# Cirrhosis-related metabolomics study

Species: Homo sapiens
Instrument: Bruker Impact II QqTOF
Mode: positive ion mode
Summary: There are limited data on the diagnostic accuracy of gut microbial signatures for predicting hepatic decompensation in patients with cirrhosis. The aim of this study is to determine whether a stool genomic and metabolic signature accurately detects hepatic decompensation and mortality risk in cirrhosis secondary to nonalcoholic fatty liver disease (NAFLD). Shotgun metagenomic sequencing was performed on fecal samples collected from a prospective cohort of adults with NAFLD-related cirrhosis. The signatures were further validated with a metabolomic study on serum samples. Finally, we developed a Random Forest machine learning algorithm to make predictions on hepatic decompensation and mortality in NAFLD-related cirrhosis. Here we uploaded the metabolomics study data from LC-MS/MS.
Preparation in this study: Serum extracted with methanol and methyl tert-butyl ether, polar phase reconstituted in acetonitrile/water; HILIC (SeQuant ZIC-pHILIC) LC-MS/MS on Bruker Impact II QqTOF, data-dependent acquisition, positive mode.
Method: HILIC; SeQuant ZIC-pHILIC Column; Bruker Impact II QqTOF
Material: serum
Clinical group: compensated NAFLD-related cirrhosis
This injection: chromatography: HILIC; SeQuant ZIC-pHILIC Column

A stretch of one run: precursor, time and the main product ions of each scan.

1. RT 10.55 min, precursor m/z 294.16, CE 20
84.05 24
102.06 20
130.05 27
148.07 100
149.07 5
230.14 3
258.14 2
276.15 8

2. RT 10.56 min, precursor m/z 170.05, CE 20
83.06 26
95.06 18
96.07 20
109.08 16
124.09 100
125.09 13
170.10 12

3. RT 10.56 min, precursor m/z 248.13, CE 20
74.06 100
84.05 89
88.08 24
130.05 77
147.08 74
246.21 63
248.13 29

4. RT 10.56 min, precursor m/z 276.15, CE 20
130.06 59
133.07 93
148.07 100
262.13 98

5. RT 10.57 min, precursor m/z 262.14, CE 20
115.09 81
116.07 100

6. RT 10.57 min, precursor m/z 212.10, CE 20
72.08 15
88.04 14
90.10 20
106.05 80
123.02 15
212.10 100

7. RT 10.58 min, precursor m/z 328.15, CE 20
120.09 30
148.07 35
166.09 21
264.13 32
292.12 29
310.14 100

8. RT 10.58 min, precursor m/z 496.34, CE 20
104.11 39
184.08 42
496.35 100

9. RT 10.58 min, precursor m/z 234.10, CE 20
72.08 100

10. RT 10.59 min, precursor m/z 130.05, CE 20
68.03 9
70.07 4
71.06 96
72.07 3
74.03 11
84.05 100
85.03 2
85.05 28
87.06 2
88.09 20
113.09 9
130.06 6
130.11 30

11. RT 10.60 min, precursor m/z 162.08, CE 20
98.06 100
116.07 40
162.12 46

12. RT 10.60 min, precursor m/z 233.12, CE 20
72.08 100
